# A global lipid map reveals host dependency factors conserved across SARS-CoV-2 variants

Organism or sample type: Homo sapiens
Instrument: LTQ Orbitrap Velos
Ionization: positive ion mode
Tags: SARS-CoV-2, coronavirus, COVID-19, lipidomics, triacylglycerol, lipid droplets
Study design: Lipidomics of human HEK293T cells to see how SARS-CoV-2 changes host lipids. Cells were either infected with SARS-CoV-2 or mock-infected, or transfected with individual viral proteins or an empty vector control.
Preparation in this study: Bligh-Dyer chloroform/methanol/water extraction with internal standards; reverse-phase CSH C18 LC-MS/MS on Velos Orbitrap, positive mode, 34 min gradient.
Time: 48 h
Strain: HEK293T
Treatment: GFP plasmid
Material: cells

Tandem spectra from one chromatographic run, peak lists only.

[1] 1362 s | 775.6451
125.000 2
146.982 3
184.075 100
185.078 13
186.079 4
634.585 5
650.588 3
651.592 11
677.549 5

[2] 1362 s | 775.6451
184.013 58
185.134 5
386.330 10
414.399 7
483.166 6
606.595 6
632.597 16
633.575 25
634.566 100
650.617 38
651.605 50
677.581 37
716.672 15
717.499 73
731.707 7
732.601 10
733.619 31
757.658 6

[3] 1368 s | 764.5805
95.086 3
120.967 9
164.009 14
184.075 9
250.255 11
262.255 100
264.270 5
279.270 4
280.265 10
340.360 3
481.272 3
584.581 3
586.596 4
601.560 4
602.592 3
623.542 6
639.593 4
721.519 15

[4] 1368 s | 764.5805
183.993 5
262.209 63
264.332 4
340.397 4
386.233 5
572.513 4
584.536 94
586.592 15
601.598 3
602.579 30
623.545 7
639.601 22
640.594 6
641.528 5
721.485 100
746.595 2

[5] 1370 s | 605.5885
265.195 5
267.329 2
299.228 80
300.231 4
341.300 19
345.356 3
346.327 67
369.304 3
569.661 9
570.554 100
586.721 3
588.471 88

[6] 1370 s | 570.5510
121.092 6
123.116 7
125.120 3
135.108 14
137.107 6
149.126 8
158.175 4
163.186 4
207.184 6
225.208 55
272.311 100
283.209 2
299.272 28
328.363 16
496.578 8

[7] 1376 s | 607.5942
95.086 6
109.102 5
179.900 3
205.196 5
212.859 3
233.868 4
254.232 4
374.802 3
403.220 4
423.704 4
439.209 9
495.269 100
507.322 4
512.474 3
537.317 12
545.841 4
548.245 4
551.332 61

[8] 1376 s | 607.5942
299.320 18
300.311 31
301.314 24
343.423 4
346.346 14
495.406 16
537.436 6
551.330 100
571.694 7
572.642 84
588.680 4
589.771 19
590.690 67

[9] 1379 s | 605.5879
264.303 16
265.294 18
293.356 3
299.180 74
300.296 4
341.253 6
346.332 59
570.451 100
575.578 3
587.490 23
588.534 68

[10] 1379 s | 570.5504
121.062 10
123.100 4
135.105 9
137.179 6
149.135 4
153.202 4
158.208 3
172.208 3
207.233 7
225.227 42
254.270 19
272.296 100
299.263 28
328.346 15
371.338 2
514.532 2
552.615 31
553.543 5

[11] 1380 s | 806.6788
294.325 4
385.282 4
386.304 11
387.323 7
389.424 4
392.309 100
415.384 58
418.421 12
420.380 23
421.350 28
422.380 19
446.461 3
497.312 10
551.493 5
665.600 15
748.733 3
763.604 6
788.646 21

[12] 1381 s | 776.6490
184.054 100
185.061 21
186.038 6
414.264 4
465.399 2
483.290 2
635.703 8
653.592 4
733.497 54
734.115 2

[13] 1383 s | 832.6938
415.286 52
418.320 100
447.349 6
492.389 27
493.498 14
523.353 9
551.400 5
633.685 7
647.633 19
691.710 63
731.541 7
772.677 18
773.548 33
774.740 40
788.768 14
789.633 16
814.598 25
832.702 38

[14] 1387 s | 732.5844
184.055 6
266.311 3
339.412 2
341.381 3
364.282 75
365.307 100
366.278 53
367.332 18
368.337 38
369.364 27
392.284 8
393.303 13
394.276 7
591.696 3
713.738 3
714.622 41

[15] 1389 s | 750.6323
184.010 100
185.025 28
186.026 14
707.444 2

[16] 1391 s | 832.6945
95.087 12
102.129 13
107.087 11
109.103 13
161.131 9
164.011 20
184.075 91
185.079 9
216.201 13
348.369 16
387.292 100
415.329 14
446.346 13
542.513 8
576.944 11
691.576 25
774.545 67
789.570 14

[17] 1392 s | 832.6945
184.116 4
387.263 28
418.326 10
446.290 87
647.689 19
669.616 5
691.582 31
709.878 8
730.605 20
731.513 100
750.527 8
774.569 72
775.508 10
788.557 11
789.599 30
813.782 5
814.749 14
815.631 4

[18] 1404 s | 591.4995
137.021 1
155.154 1
169.152 1
279.212 5
309.346 2
313.281 12
335.217 22
335.943 1
363.325 2
563.639 3
572.654 1
573.666 3
574.473 5
591.505 100

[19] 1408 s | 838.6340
655.675 16
777.830 8
778.838 45
779.887 100

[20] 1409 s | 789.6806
184.028 100
185.058 30
186.054 6
665.705 2
770.639 3
771.689 19

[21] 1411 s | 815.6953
184.021 100
185.062 26
186.088 14
757.580 2
796.786 5
797.792 26

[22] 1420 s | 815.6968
184.053 100
185.052 20
186.042 4
691.714 3
796.683 10
797.788 16

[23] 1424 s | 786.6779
184.037 25
604.635 2
605.648 4
606.659 16
645.704 14
727.538 4
767.451 7
768.673 100

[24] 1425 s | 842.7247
184.009 20
604.570 19
622.503 10
766.018 15
766.679 100
782.759 5
783.848 15
784.636 41
799.656 2

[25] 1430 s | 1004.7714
95.086 4
120.967 83
135.118 3
265.254 10
282.281 17
304.263 8
402.240 95
428.257 3
430.271 12
441.240 9
459.250 6
575.507 11
577.522 4
597.489 14
599.504 4
603.538 93
625.520 100
723.498 16

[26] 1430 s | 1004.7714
282.322 4
401.832 3
402.438 87
428.317 4
430.286 9
597.523 3
603.684 3
625.576 19
695.481 15
697.520 4
723.447 92
724.056 100

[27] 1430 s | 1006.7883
120.967 100
282.281 12
283.285 9
402.240 59
403.244 58
404.247 16
430.271 8
577.515 8
598.493 10
599.497 9
603.536 18
604.542 50
605.545 60
625.520 18
626.524 63
627.527 63
724.499 12
725.505 14

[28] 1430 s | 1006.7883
402.213 47
403.262 40
404.261 16
428.284 4
429.300 4
430.283 7
431.286 7
625.533 4
626.574 12
627.547 15
695.800 4
696.575 12
697.519 14
698.557 5
699.569 6
723.535 29
724.562 87
725.532 100

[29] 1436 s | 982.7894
97.865 17
104.875 20
150.044 19
154.028 18
178.019 18
184.075 50
193.983 18
308.297 100
309.105 20
362.757 22
519.200 20
584.537 22
731.079 22
733.455 21
737.092 30
796.866 19
846.460 22
932.104 22

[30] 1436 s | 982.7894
308.321 100
402.263 32
406.313 47
418.201 18
673.609 10
700.487 15
701.560 24
741.889 11
796.740 12
823.784 12
838.594 15
861.642 14
900.782 39
920.908 11
922.757 40
924.779 37
964.586 19
965.768 18

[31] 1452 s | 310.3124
68.892 20
87.996 14
100.099 3
111.081 10
135.112 7
136.901 4
139.135 5
184.113 24
196.175 3
212.245 18
237.010 11
251.162 16
252.125 9
275.322 100
291.359 6
292.251 64

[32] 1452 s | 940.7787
577.623 2
658.603 3
757.661 9
776.639 2
880.198 3
881.666 100
922.694 2

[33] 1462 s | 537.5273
99.138 16
123.068 10
125.132 3
127.033 23
137.082 11
141.086 24
151.168 5
155.179 34
165.188 6
169.175 24
179.114 3
221.256 3
225.253 44
239.221 30
263.275 42
281.276 100
297.298 54
519.398 5

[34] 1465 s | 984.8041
304.353 15
402.795 23
504.417 32
514.441 27
561.586 18
568.484 43
606.023 14
703.526 45
773.698 18
823.032 19
866.940 29
924.790 100
925.642 40
938.701 59
953.681 42
965.700 39
966.779 62
967.621 29

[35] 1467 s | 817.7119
184.051 100
185.001 21
186.127 6
798.693 19
799.709 15

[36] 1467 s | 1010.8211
120.968 100
146.983 65
184.076 69
295.963 68
320.086 63
371.040 53
398.147 55
405.304 61
430.835 67
434.016 64
544.942 85
581.548 90
599.295 54
659.035 57
751.153 61
788.899 65
882.276 67
906.547 53

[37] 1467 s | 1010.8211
310.224 38
402.127 65
403.272 31
404.312 100
406.312 36
427.215 35
431.261 58
432.262 42
603.597 56
643.537 30
699.524 48
700.405 53
701.591 51
726.438 89
727.585 49
728.601 85
729.440 37
900.088 30

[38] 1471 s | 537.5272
99.032 20
113.074 18
123.161 13
127.028 27
137.132 7
141.098 30
151.061 6
155.097 34
169.100 30
225.200 55
239.192 26
253.244 7
257.252 12
263.255 41
269.289 5
281.279 100
297.271 70
309.339 6

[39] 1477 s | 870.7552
184.011 10
632.614 18
650.557 10
794.042 12
794.719 100
811.511 5
812.620 44

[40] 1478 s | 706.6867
94.027 5
180.859 7
184.075 100
217.914 6
234.776 5
251.870 6
264.271 6
280.965 6
353.392 6
356.357 6
393.947 6
415.478 6
425.157 6
447.499 6
491.496 6
496.192 9
514.152 7
580.366 23

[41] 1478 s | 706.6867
184.079 79
320.308 20
357.419 16
433.418 16
454.209 10
544.259 10
560.676 12
563.950 15
579.334 12
580.431 100
592.440 10
608.502 33
619.366 22
630.746 41
640.364 9
648.599 50
675.819 14
688.697 47

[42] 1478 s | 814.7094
125.000 3
162.934 3
180.843 3
184.074 100
185.078 5
237.159 3
252.269 3
264.269 20
265.273 19
266.276 9
322.073 2
322.383 3
324.008 3
338.027 2
380.655 3
429.797 3
522.227 3
802.012 3

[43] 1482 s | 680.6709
223.187 11
346.912 19
395.431 20
441.313 20
546.324 14
561.610 16
563.610 14
583.541 45
592.487 13
604.630 100
619.915 16
620.741 12
622.542 71
624.385 12
644.718 21
661.954 17
662.707 37
663.475 100

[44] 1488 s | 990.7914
402.210 15
430.232 28
681.697 100
709.471 37

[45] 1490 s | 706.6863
107.903 4
109.031 4
133.833 3
139.142 3
184.074 100
212.172 3
248.298 4
273.290 4
330.337 4
337.398 4
389.212 4
438.124 4
551.112 4
554.365 3

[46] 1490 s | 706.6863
184.110 74
356.402 13
398.448 8
561.461 7
565.625 13
579.542 19
580.454 64
581.312 10
587.784 17
608.527 10
613.609 8
646.700 11
648.449 8
670.656 7
675.489 34
688.641 100
689.609 21
697.616 7

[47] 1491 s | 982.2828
149.046 61
167.057 54
221.086 45
225.046 52
239.096 52
281.054 31
283.049 20
299.064 100
300.065 27
301.061 27
341.020 28
355.073 44
356.074 25
357.068 28
359.032 69
360.032 31
361.031 23
415.041 41

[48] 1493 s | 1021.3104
403.217 8
431.235 11
432.284 8
574.089 7
627.614 8
645.521 7
711.567 16
712.624 18
740.556 36
781.596 7
839.763 28
940.618 21
954.769 8
962.111 24
962.854 15
963.730 100
964.669 10
1004.166 13

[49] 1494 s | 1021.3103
428.273 16
429.373 12
430.346 32
431.406 42
432.303 19
613.576 16
709.485 29
710.525 49
711.616 100
712.701 21
713.449 18
737.820 19
738.671 28
739.708 30
962.923 19
989.141 13
1002.807 26
1003.780 41

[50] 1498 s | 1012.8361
165.878 33
180.986 34
184.075 100
190.060 32
337.870 30
354.699 30
365.365 28
443.056 31
506.395 61
632.595 33
656.572 29
662.873 30
770.096 37
818.040 35
826.150 33

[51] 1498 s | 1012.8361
409.335 32
703.343 39
760.776 45
782.907 29
829.850 37
830.730 35
849.864 36
850.753 83
863.863 28
890.532 25
944.651 34
953.067 65
953.819 61
955.333 54
969.899 29
994.182 58
995.051 100
996.052 54

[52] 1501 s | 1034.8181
95.086 3
97.102 2
109.102 2
120.967 77
265.254 5
267.271 3
310.312 18
332.294 9
402.240 4
430.272 98
441.240 5
443.257 3
461.267 5
605.554 100
627.536 97
633.585 5
655.567 4
725.514 17

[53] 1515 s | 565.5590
113.079 18
123.157 9
127.069 26
137.112 4
141.088 25
155.126 23
169.148 31
183.199 28
197.113 21
207.252 4
211.183 12
239.192 22
253.289 45
257.316 16
281.316 11
291.318 42
297.300 59
309.260 100

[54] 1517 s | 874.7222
125.001 2
167.981 3
184.074 100
185.078 21
186.079 7
441.240 3
506.265 3

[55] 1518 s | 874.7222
183.991 100
185.002 21
186.015 5
413.392 3
441.210 11
484.286 3
506.265 39
507.245 3
527.402 5
570.460 4
592.466 14
599.307 3
610.490 2
621.211 4
831.584 19
832.685 3

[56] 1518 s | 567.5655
113.122 26
127.144 39
141.093 33
155.156 48
169.203 31
170.161 32
183.069 52
184.233 25
239.302 27
253.294 48
291.341 29
292.333 82
293.352 33
297.361 50
298.355 70
309.333 72
310.338 100
311.293 73

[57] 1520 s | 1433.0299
347.105 22
575.677 21
589.877 13
789.082 26
844.558 15
853.675 19
854.608 16
857.498 29
867.458 21
871.503 100
872.412 22
874.718 15
884.584 20
886.283 13
1307.851 23
1372.389 17
1375.072 28
1387.156 15

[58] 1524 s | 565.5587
113.116 18
123.122 13
127.113 22
137.110 6
155.158 30
165.139 6
169.137 34
183.162 32
197.133 29
239.194 29
253.199 41
257.308 11
291.345 57
296.763 7
308.342 11
309.297 100
327.399 7
547.579 6

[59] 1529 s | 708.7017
340.397 7
359.787 12
367.348 10
440.521 9
562.030 10
572.513 7
582.393 12
584.535 11
585.767 10
610.494 12
611.495 7
631.039 8
632.763 78
648.752 13
650.752 100
676.523 25
690.493 38
691.606 63

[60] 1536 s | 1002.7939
400.322 9
476.334 10
504.403 25
605.601 8
657.613 22
720.549 8
738.555 46
766.578 22
819.040 16
819.745 23
912.663 14
920.780 13
934.762 21
942.550 11
943.899 23
983.791 72
984.725 100
985.684 11

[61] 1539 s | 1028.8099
473.863 5
504.360 31
522.295 12
556.502 7
744.491 9
746.583 26
764.612 86
844.741 8
845.808 21
946.731 11
968.186 10
968.873 38
969.832 20
970.873 5
997.584 10
998.925 22
1010.855 24
1028.809 100

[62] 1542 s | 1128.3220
149.046 49
167.057 28
221.086 65
225.044 68
239.096 66
281.052 25
285.012 49
299.064 95
341.020 24
344.977 13
355.072 91
359.031 100
400.986 12
415.037 31
418.997 19
429.094 18
591.186 6
1086.251 6

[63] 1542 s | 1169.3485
459.531 38
789.620 34
891.561 30
892.818 57
965.248 36
1025.819 37
1026.871 31
1050.753 56
1051.552 45
1066.403 58
1068.547 38
1088.690 70
1102.634 34
1109.744 30
1110.992 84
1112.861 43
1151.906 100
1152.979 44

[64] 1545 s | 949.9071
132.066 2
268.302 7
338.307 16
399.360 100
605.602 73
949.908 4

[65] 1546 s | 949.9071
399.680 100
605.751 84
606.369 31

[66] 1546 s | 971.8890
634.705 3
840.925 4
895.953 4
939.972 100
940.938 41
953.996 5
954.975 3

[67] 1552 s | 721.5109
120.118 5
137.992 5
183.787 6
184.074 100
185.078 16
224.162 5
237.093 5
287.747 5
397.282 6
417.151 5
422.708 5
511.958 5
532.695 7
533.272 5
594.595 6
682.471 5

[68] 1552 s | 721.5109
184.081 94
185.121 18
317.244 17
397.251 60
437.343 30
454.741 9
463.460 10
465.425 14
508.485 8
587.453 11
597.578 21
601.661 18
623.426 14
639.532 15
661.428 34
663.396 16
703.498 100
704.470 11

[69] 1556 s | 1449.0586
600.522 13
601.556 10
846.526 19
850.471 10
853.565 30
854.545 59
855.542 31
856.665 46
871.535 100
872.594 47
873.562 77
874.539 80
878.542 11
881.587 17
882.661 13
899.702 37
900.603 51
902.633 13

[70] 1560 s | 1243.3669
560.550 20
598.400 22
641.357 20
837.937 21
896.712 21
905.479 43
922.593 31
924.912 25
1075.901 21
1077.726 39
1157.707 28
1159.850 24
1162.724 67
1185.219 38
1195.221 26
1199.131 25
1225.901 100
1227.063 72

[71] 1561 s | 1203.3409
149.046 73
167.056 45
221.086 77
225.044 93
226.046 20
239.096 78
281.051 33
285.011 41
299.064 100
300.066 28
341.020 26
355.072 75
356.074 36
357.070 22
359.030 86
360.030 32
361.030 26
415.041 27

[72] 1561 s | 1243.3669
863.792 11
903.287 11
904.503 23
905.497 15
922.694 48
923.337 25
923.984 35
960.563 21
1015.695 12
1018.397 18
1183.313 15
1184.107 15
1185.196 11
1214.065 19
1224.117 17
1225.071 100
1225.944 84
1226.766 11

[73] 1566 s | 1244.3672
467.545 17
649.723 19
666.408 17
697.905 19
740.679 30
763.531 19
764.632 17
933.279 24
1019.154 25
1088.325 20
1165.041 24
1186.194 20
1190.347 22
1202.040 17
1205.727 24
1217.419 17
1228.077 92
1229.020 100

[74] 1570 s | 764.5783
184.060 3
465.408 38
491.584 4
493.420 100
495.509 9
519.442 23
521.498 34
547.466 37
575.483 38
603.645 11
640.694 3
704.623 5
705.650 4
706.559 4
729.481 3
745.599 21
746.577 40
747.599 24
